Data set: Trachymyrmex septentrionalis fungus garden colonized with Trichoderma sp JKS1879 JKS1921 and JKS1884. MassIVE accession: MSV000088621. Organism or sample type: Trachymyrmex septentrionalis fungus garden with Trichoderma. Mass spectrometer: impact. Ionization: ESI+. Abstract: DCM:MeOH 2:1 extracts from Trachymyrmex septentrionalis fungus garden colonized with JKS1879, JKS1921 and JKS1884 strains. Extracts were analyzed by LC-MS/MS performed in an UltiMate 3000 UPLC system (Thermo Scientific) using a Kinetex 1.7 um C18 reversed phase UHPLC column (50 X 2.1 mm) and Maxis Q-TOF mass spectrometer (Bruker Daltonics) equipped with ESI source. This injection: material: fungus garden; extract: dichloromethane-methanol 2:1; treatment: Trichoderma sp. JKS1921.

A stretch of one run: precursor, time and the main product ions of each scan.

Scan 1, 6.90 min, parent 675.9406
# Peak m/z	Int.
118.125	0.135
184.078	0.138
195.097	0.209
212.166	0.373
222.123	0.133
261.106	0.181
263.127	0.143
264.097	0.246
271.175	0.200
283.202	1.000
284.204	0.293
293.100	0.157
299.173	0.195
349.194	0.190
382.269	0.685
384.220	0.135
467.320	0.446
512.282	0.136

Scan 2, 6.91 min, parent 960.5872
# Peak m/z	Int.
282.178	0.290
355.196	0.592
389.238	0.171
395.261	0.164
440.252	0.614
523.319	0.153
568.307	0.251
652.371	0.150
653.369	0.322
654.366	0.156
738.414	0.464
739.406	0.166
752.431	0.244
769.478	0.536
770.488	0.228
783.501	1.000
784.493	0.418
851.497	0.185

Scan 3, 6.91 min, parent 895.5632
# Peak m/z	Int.
284.330	0.157
296.197	0.140
300.155	0.299
381.249	0.258
413.239	0.480
414.244	0.166
426.276	0.126
496.309	0.095
509.310	0.116
512.306	1.000
513.309	0.316
537.338	0.148
622.388	0.176
626.418	0.454
627.424	0.168
739.434	0.397
740.436	0.106
867.557	0.174

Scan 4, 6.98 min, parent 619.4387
# Peak m/z	Int.
269.937	0.024
289.943	0.038
331.954	0.068
333.948	0.022
351.959	0.044
393.969	0.124
395.964	0.024
413.975	0.071
415.970	0.082
455.986	0.107
457.982	0.025
475.994	0.120
477.989	0.205
478.995	0.021
540.005	0.582
541.006	0.046
558.017	0.189
619.439	1.000

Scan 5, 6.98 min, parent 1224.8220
# Peak m/z	Int.
368.253	0.276
453.306	0.782
454.307	0.194
510.329	0.162
540.313	0.081
567.349	0.474
568.354	0.176
666.417	0.651
667.419	0.308
751.470	1.000
752.471	0.414
753.477	0.107
772.519	0.103
808.492	0.425
809.498	0.208
921.579	0.541
922.585	0.300
923.582	0.097

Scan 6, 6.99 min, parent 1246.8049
# Peak m/z	Int.
131.094	0.013
184.076	0.020
210.071	0.013
213.162	0.011
271.104	0.015
466.298	0.014
489.241	0.012
491.371	0.014
573.354	0.017
605.272	0.012
607.240	0.020
614.835	0.012
631.248	0.012
669.405	0.012
711.397	0.012
867.430	0.012
1044.669	0.013
1246.809	1.000

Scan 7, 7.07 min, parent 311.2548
# Peak m/z	Int.
109.107	0.102
119.087	0.094
131.093	0.076
135.121	0.066
136.066	0.087
147.074	0.058
147.122	0.062
151.120	0.062
163.112	0.092
175.106	0.057
179.141	0.090
194.047	0.060
205.123	0.069
255.289	0.082
277.225	0.088
278.225	0.059
296.338	0.076
311.252	1.000

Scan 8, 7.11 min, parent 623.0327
# Peak m/z	Int.
125.995	0.048
287.948	0.044
289.942	0.055
331.953	0.116
351.960	0.069
353.958	0.048
393.970	0.225
413.975	0.133
415.972	0.163
455.986	0.216
457.979	0.061
475.993	0.215
477.988	0.361
540.006	1.000
541.008	0.131
558.017	0.322
559.021	0.050
623.032	0.931

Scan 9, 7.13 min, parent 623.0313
# Peak m/z	Int.
289.943	0.077
331.953	0.122
351.959	0.081
353.953	0.048
373.963	0.041
393.969	0.197
395.966	0.047
413.976	0.137
415.971	0.146
455.986	0.188
457.983	0.066
475.993	0.200
477.989	0.343
478.984	0.048
540.005	1.000
541.010	0.135
558.017	0.308
623.031	0.942

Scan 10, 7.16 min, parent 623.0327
# Peak m/z	Int.
287.948	0.045
289.943	0.062
291.937	0.050
329.958	0.047
331.955	0.101
351.958	0.076
393.971	0.214
413.977	0.138
415.972	0.142
455.988	0.198
457.983	0.058
475.992	0.224
477.989	0.347
478.989	0.054
540.007	0.990
541.007	0.107
558.016	0.349
623.032	1.000

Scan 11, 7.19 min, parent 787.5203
# Peak m/z	Int.
105.075	0.011
107.089	0.022
109.106	0.122
110.113	0.016
123.117	0.024
127.116	0.120
128.118	0.018
133.103	0.048
151.114	0.118
152.122	0.011
169.126	0.094
170.126	0.037
184.075	1.000
185.076	0.059
186.074	0.013
187.135	0.046
465.296	0.016
605.552	0.013

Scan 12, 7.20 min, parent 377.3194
# Peak m/z	Int.
107.091	0.078
121.105	0.059
129.073	0.055
142.079	0.086
149.134	0.110
157.104	1.000
158.110	0.078
159.120	0.641
160.122	0.080
171.120	0.089
195.118	0.083
197.134	0.089
237.160	0.070
250.171	0.056
251.177	0.075
252.183	0.061
253.191	0.080
377.321	0.358

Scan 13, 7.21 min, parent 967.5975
# Peak m/z	Int.
282.184	0.163
327.210	0.102
355.195	0.187
368.261	0.145
375.212	0.143
395.263	0.229
467.334	0.111
468.284	0.206
488.305	0.097
524.346	0.113
652.358	0.112
681.393	0.305
766.445	0.276
767.453	0.108
769.481	1.000
770.493	0.279
771.479	0.105
879.540	0.117

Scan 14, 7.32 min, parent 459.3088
# Peak m/z	Int.
107.091	0.203
121.106	0.124
135.119	0.150
147.121	0.191
149.135	1.000
150.138	0.145
163.151	0.168
173.099	0.143
185.132	0.121
191.109	0.520
199.147	0.161
219.212	0.393
227.143	0.125
231.137	0.158
245.154	0.321
315.229	0.756
316.231	0.132
457.347	0.148

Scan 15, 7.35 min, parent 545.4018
# Peak m/z	Int.
95.092	0.019
131.087	0.027
146.064	0.018
151.075	0.016
152.117	0.016
161.124	0.020
171.122	0.025
177.089	0.018
181.091	0.016
198.108	0.019
208.070	0.019
209.093	0.015
239.142	0.017
241.212	0.016
250.130	0.015
275.193	0.016
352.368	0.026
545.402	1.000

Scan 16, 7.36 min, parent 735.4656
# Peak m/z	Int.
184.079	0.363
207.098	0.414
263.126	0.490
317.210	0.510
333.201	0.504
335.218	0.732
407.240	0.591
423.233	0.750
433.256	0.413
435.235	0.570
463.262	0.376
487.267	1.000
517.347	0.399
573.370	0.525
575.359	0.797
576.357	0.438
607.348	0.364
647.373	0.855

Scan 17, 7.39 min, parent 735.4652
# Peak m/z	Int.
407.237	0.270
423.232	0.210
435.234	0.232
445.254	0.277
447.232	1.000
448.239	0.236
451.317	0.812
452.320	0.659
461.249	0.364
463.265	0.205
474.375	0.267
487.264	0.576
501.283	0.226
557.344	0.251
573.342	0.277
575.357	0.499
607.343	0.397
647.376	0.630

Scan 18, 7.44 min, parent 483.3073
# Peak m/z	Int.
105.042	0.012
156.146	0.011
202.069	0.011
228.268	0.012
263.152	0.012
355.221	0.039
357.237	0.531
358.242	0.114
359.241	0.017
375.255	0.018
383.252	0.011
399.269	0.012
466.339	0.017
480.313	0.015
480.542	0.138
481.294	0.085
481.552	0.084
483.307	1.000

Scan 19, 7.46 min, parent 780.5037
# Peak m/z	Int.
119.091	0.038
121.105	0.078
135.118	0.039
153.129	0.065
184.075	1.000
239.235	0.081
255.162	0.072
313.275	0.159
314.274	0.056
333.236	0.036
467.371	0.053
479.376	0.157
480.375	0.060
493.387	0.104
494.394	0.057
495.371	0.059
571.470	0.124
572.476	0.061

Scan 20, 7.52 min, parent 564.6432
# Peak m/z	Int.
121.106	0.015
135.123	0.013
137.136	0.013
205.122	0.018
234.150	0.012
269.177	0.013
270.273	0.012
271.092	0.012
277.227	0.014
282.278	0.027
284.340	0.013
285.332	0.011
300.289	0.020
311.297	0.014
312.332	0.020
368.362	0.023
562.632	0.020
564.642	1.000

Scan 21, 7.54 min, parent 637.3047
# Peak m/z	Int.
147.120	0.136
189.164	0.024
227.047	0.025
239.048	0.086
260.995	0.025
295.111	0.029
337.023	0.523
338.027	0.046
393.085	0.573
394.088	0.086
469.117	0.125
470.115	0.036
525.179	0.465
526.182	0.138
581.242	1.000
582.245	0.354
583.252	0.060
637.304	0.220

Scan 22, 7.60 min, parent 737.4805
# Peak m/z	Int.
207.098	0.293
263.127	0.189
435.237	0.230
445.253	0.206
447.233	1.000
448.241	0.229
456.369	0.179
461.251	0.421
462.260	0.225
474.377	0.729
475.390	0.234
498.376	0.188
519.252	0.257
573.344	0.440
574.343	0.238
577.366	0.539
607.346	0.364
737.481	0.246

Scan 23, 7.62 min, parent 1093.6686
# Peak m/z	Int.
449.246	0.120
473.252	0.092
477.250	0.125
531.327	0.095
555.322	0.120
589.331	0.152
629.344	0.091
666.631	0.147
667.642	0.325
668.648	0.188
787.477	0.095
845.466	0.114
933.548	0.261
934.565	0.188
935.582	0.091
1005.588	0.109
1006.587	0.153
1093.667	1.000

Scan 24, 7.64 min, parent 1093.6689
# Peak m/z	Int.
333.206	0.096
461.247	0.063
503.260	0.056
589.332	0.065
666.643	0.073
667.640	0.090
668.641	0.061
715.433	0.058
733.446	0.057
787.461	0.065
843.552	0.062
931.578	0.063
933.561	0.193
934.569	0.079
947.562	0.084
1005.567	0.070
1059.664	0.073
1093.670	1.000

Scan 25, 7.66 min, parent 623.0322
# Peak m/z	Int.
287.947	0.044
289.942	0.061
331.954	0.104
351.960	0.089
353.957	0.053
373.965	0.052
393.969	0.196
395.966	0.043
413.976	0.119
415.971	0.119
455.985	0.191
457.985	0.060
475.991	0.222
477.990	0.350
540.005	1.000
541.008	0.126
558.016	0.317
623.032	1.000

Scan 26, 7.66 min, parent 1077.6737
# Peak m/z	Int.
333.205	0.054
587.352	0.058
589.338	0.052
699.428	0.039
715.449	0.041
757.449	0.065
771.465	0.057
883.563	0.045
915.581	0.061
917.559	0.185
918.567	0.136
931.582	0.083
932.578	0.044
989.583	0.116
990.576	0.044
1043.666	0.059
1075.662	0.091
1077.672	1.000

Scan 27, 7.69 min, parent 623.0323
# Peak m/z	Int.
289.943	0.065
290.928	0.041
331.954	0.103
351.959	0.084
353.955	0.044
373.964	0.040
393.970	0.212
413.976	0.140
415.972	0.126
455.986	0.170
457.984	0.058
475.993	0.203
477.989	0.386
478.988	0.054
540.005	0.995
541.009	0.113
558.016	0.338
623.032	1.000

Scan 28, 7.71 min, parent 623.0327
# Peak m/z	Int.
289.942	0.059
331.188	0.051
331.954	0.110
333.948	0.055
351.957	0.086
353.955	0.070
393.969	0.194
413.974	0.166
415.973	0.138
455.986	0.145
457.982	0.070
475.992	0.253
477.989	0.418
478.987	0.053
540.005	1.000
541.007	0.101
558.015	0.379
623.032	0.979

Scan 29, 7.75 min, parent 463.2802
# Peak m/z	Int.
95.092	0.011
131.056	0.026
149.135	0.014
151.077	0.019
153.039	0.012
156.148	0.012
163.114	0.011
177.169	0.012
193.128	0.011
195.141	0.024
221.154	0.012
258.083	0.011
355.178	0.011
355.225	0.527
356.226	0.135
373.229	0.016
461.319	0.075
463.280	1.000

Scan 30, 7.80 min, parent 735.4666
# Peak m/z	Int.
184.073	0.829
211.061	0.446
212.165	0.363
223.129	0.396
236.150	0.637
251.128	0.446
269.185	0.539
323.146	0.359
435.233	0.376
453.305	0.359
463.265	0.495
474.379	0.987
475.266	1.000
475.380	0.406
498.374	0.406
502.360	0.379
545.341	0.376
563.356	0.513
